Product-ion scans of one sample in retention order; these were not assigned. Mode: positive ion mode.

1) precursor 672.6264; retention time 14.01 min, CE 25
strong (>30%): 672.6268
weak (<5%): 168.1531

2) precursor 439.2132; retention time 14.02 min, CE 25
strong (>30%): 88.1128 102.1283
medium (5-30%): 89.0607 424.6921

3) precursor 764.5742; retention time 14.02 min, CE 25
strong (>30%): 102.1283

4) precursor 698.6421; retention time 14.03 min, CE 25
strong (>30%): 698.6407
weak (<5%): 110.1142 131.1151 191.1543 228.7936 279.0180 368.9084 545.7714

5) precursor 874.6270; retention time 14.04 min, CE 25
strong (>30%): 874.6266
medium (5-30%): 167.9798 184.0735 185.9908 441.2365 506.2639
weak (<5%): 86.0970 124.9381 185.0772 186.0782 413.3346 463.2236 470.9534 527.3492 592.3693 626.2867 689.6447 831.5815

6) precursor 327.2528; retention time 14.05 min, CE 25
strong (>30%): 81.0707 83.0863 89.0601 95.0859 108.8607 127.1120 133.0862 229.7657 327.2518

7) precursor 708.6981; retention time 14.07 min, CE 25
strong (>30%): 495.2650 510.5725 533.2821 551.3228 569.3519 607.3849 663.4498

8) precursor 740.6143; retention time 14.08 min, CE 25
strong (>30%): 672.6273
medium (5-30%): 519.8716 523.0801
weak (<5%): 80.0077 537.1543

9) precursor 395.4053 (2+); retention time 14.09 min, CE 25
strong (>30%): 386.8917 395.4055
medium (5-30%): 337.8488 387.3941
weak (<5%): 97.4795 97.4854 522.5992 732.7399

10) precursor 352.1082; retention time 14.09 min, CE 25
strong (>30%): 102.1283
medium (5-30%): 97.4810 182.7234 350.1275
weak (<5%): 125.2165 156.2840 164.5187 180.2387

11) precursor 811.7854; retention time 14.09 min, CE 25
strong (>30%): 811.7858
weak (<5%): 82.0874 184.0728 203.0404 221.9626

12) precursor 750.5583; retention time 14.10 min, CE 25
strong (>30%): 88.1127
medium (5-30%): 97.4844 184.0741
weak (<5%): 97.4790 106.7921 122.2946 173.2300 191.6656 211.6833 223.4944

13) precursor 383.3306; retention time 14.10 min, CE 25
strong (>30%): 383.3313
medium (5-30%): 81.0705
weak (<5%): 84.0813 115.0610 137.1097 171.2159 233.8508

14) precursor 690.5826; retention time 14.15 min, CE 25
strong (>30%): 81.0705 95.0860 109.1017 120.9661 123.1172 135.1167 137.1331 149.1324 151.0751 163.1483 177.0910 191.1079 334.1796 523.0045 592.5269 597.0980
medium (5-30%): 321.0237

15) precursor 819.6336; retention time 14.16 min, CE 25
strong (>30%): 184.0735 391.2837 474.2954 491.3350 517.4185 647.4841 661.5012 675.5159 773.6245
medium (5-30%): 279.8453 303.0538 463.3002 498.3953

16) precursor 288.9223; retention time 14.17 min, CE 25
strong (>30%): 90.9773 220.9346
medium (5-30%): 97.4816
weak (<5%): 76.8267 77.4561 109.3486 148.2443 224.8499

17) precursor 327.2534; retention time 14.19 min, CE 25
strong (>30%): 80.9486 81.0703 89.0602 127.1119 327.2514
medium (5-30%): 95.0864 233.1110 269.0406 316.7568

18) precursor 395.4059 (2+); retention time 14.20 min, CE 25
strong (>30%): 386.8919 395.4056
medium (5-30%): 337.8504 387.3935
weak (<5%): 522.5984 732.7391

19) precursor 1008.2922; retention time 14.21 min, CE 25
strong (>30%): 191.9750 308.2962 403.7653 781.5496

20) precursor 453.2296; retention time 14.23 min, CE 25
strong (>30%): 102.1282

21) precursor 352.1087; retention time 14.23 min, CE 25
strong (>30%): 102.1282

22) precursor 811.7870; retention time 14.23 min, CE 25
strong (>30%): 811.7858
weak (<5%): 87.8844 90.9231 184.0742 269.0170 613.6573 650.7352 781.2632

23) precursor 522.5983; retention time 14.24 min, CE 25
strong (>30%): 522.5989
medium (5-30%): 97.4816
weak (<5%): 100.8130 113.5891 140.6455 146.6439 156.4747 157.9121 362.1208

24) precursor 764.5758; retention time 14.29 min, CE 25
strong (>30%): 102.1282

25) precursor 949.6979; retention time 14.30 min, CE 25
strong (>30%): 76.9962 109.9156 184.0730 293.1705 419.3142 575.3867 580.1740 621.3976
medium (5-30%): 547.3477 821.8622

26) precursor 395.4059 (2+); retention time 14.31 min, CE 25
strong (>30%): 386.8922 395.4054
medium (5-30%): 337.8502 387.3932
weak (<5%): 522.5978 732.7437

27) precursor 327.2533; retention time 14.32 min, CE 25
strong (>30%): 89.0603 95.0860 97.1021 127.1123 133.0865 327.2524
medium (5-30%): 135.1167 203.0718 250.0367

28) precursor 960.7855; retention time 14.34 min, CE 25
strong (>30%): 960.7834
weak (<5%): 240.2007 441.2839 542.4918

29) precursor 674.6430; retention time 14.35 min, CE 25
strong (>30%): 674.6425
weak (<5%): 168.6645

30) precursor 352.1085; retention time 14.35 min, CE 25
strong (>30%): 102.1282
medium (5-30%): 97.4827

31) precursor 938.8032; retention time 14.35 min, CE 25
strong (>30%): 264.2686
medium (5-30%): 252.2697 282.2797 502.4945 504.5149 520.5093 643.0187 920.7822
weak (<5%): 92.0594 104.0542 166.9823 324.0901 792.9681

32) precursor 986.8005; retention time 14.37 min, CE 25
strong (>30%): 986.7996
weak (<5%): 95.9950 101.1172 232.9157 335.0742 467.3031 657.4776

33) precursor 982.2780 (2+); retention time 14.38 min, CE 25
strong (>30%): 97.4825 239.0949 299.0611 355.0699 603.5350
medium (5-30%): 167.0553 225.0433 282.2790 300.0615 301.0596 356.0701 357.0660 359.0284 360.0280 415.0364 429.0899 430.0855 431.0867

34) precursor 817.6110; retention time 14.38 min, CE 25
strong (>30%): 817.6089
medium (5-30%): 184.0738
weak (<5%): 98.0357 223.0246 275.8547 418.7498 476.9186 554.8549 732.5427

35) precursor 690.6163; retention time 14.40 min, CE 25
strong (>30%): 310.0284 328.3042 374.2638 442.9542 690.6236

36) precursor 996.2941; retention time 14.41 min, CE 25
strong (>30%): 79.0110 91.0582 167.0561 221.0853 225.0434 239.0955 299.0612 301.0597 313.0771 355.0700 357.0702 359.0277 360.0303 417.9210 538.0173 733.1490
medium (5-30%): 161.9540 503.1119

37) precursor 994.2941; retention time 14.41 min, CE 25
strong (>30%): 167.0557 239.0947 299.0615 355.0691 359.0280
medium (5-30%): 100.8772 149.0453 221.0842 225.0427 229.2735 240.8833 285.0103 313.0775 344.9779 373.0419 429.0885 536.9091 931.8829

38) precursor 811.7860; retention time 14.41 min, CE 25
strong (>30%): 811.7847
weak (<5%): 145.9262 257.9124 463.1392

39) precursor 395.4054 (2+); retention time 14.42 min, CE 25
strong (>30%): 386.8921 395.4054
medium (5-30%): 97.4838 337.8498 387.3935
weak (<5%): 123.0926 338.3518 522.5970 732.7424

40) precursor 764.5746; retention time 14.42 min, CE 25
strong (>30%): 102.1282

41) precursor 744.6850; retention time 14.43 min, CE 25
strong (>30%): 744.6854
medium (5-30%): 184.0741
weak (<5%): 520.9650 675.0367

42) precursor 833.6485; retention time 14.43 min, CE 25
strong (>30%): 299.0612 355.0722 405.2970 531.4368 589.4467 603.4592 661.4962 677.4957 787.6339
medium (5-30%): 100.9723 167.0558 225.0717 240.0960 356.0706 487.3529 546.9621 596.0374 689.5312

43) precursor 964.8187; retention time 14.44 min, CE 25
strong (>30%): 264.2691
medium (5-30%): 127.9832 198.0622 282.2784 455.2395 502.4992 520.5099 558.6542 752.3882 946.8115

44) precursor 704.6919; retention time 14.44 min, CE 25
strong (>30%): 184.0726 280.2637 580.1807
medium (5-30%): 166.8652 262.2522 298.2750 308.2940 408.0210 427.2607 463.1517 580.2611 686.6699

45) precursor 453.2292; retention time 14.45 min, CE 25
strong (>30%): 102.1283

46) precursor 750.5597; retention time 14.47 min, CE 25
strong (>30%): 88.1127
weak (<5%): 75.0069 125.1081 270.0759 486.2118 624.1347

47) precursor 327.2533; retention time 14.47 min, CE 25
strong (>30%): 81.0703 89.0602 95.0862 109.1014 127.1119 133.0858 217.1962 327.2521
medium (5-30%): 83.0863

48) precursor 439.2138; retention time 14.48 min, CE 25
strong (>30%): 88.1128 102.1283
medium (5-30%): 97.4826
weak (<5%): 85.3874 85.9848 96.8229 123.1780 224.6201 377.5589

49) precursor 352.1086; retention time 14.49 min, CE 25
strong (>30%): 102.1283
weak (<5%): 83.9366 90.0317 183.0429

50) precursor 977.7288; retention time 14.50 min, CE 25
strong (>30%): 81.0506 181.0480 182.2242 184.0741 251.1046 265.1414 338.8888 447.2808 580.7454 631.4537

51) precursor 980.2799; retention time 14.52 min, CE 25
strong (>30%): 91.0580 167.0554 225.0426 239.0948 299.0616 355.0690 359.0280 429.0874
medium (5-30%): 80.9484 125.1288 125.1542 221.0853 224.8345 260.2020 281.0493 415.0341 940.1082

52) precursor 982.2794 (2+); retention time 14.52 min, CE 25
strong (>30%): 97.4811 239.0950 299.0621 355.0703 357.0681 359.0281 360.0294 429.0862 430.0882 603.5312
medium (5-30%): 167.0563 300.0604 301.0604 361.0230 431.0881 505.1020 525.5289 1754.1542

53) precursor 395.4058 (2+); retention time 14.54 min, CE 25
strong (>30%): 386.8918 395.4054
medium (5-30%): 337.8493 387.3931 732.7414
weak (<5%): 97.4783 97.4842 522.5944

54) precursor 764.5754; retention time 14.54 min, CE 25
strong (>30%): 102.1282

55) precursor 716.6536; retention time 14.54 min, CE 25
strong (>30%): 716.6521
weak (<5%): 91.0498 289.1772 289.9994 371.3988

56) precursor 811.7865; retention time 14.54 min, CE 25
strong (>30%): 811.7851
weak (<5%): 184.0732 276.1727 365.8115 433.8242 513.9438

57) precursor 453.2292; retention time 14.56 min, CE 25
strong (>30%): 102.1282

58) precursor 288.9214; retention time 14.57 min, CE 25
strong (>30%): 90.9773 220.9345
medium (5-30%): 75.2007 97.4792 97.4851
weak (<5%): 119.6721 122.0113

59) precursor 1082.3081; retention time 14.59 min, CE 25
strong (>30%): 152.1702 171.8688 197.1116 205.2529 309.0728 416.0158 477.1675 637.4097 648.9250 754.1923 772.1742

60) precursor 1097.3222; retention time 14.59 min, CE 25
strong (>30%): 121.1256 213.1298 240.1272 671.3328 727.3239

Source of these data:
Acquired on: Thermo Q Exactive Orbitrap
Method: positive ion mode
Run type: pooled QC
This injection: material: Renal cancer cells (RCC4); chromatography: Reversed phase; ACQUITY UPLC CSH C18 (150 x 2.1mm,1.7um); sample source: Renal cancer cells (RCC4) Factor Value[Ion
Title: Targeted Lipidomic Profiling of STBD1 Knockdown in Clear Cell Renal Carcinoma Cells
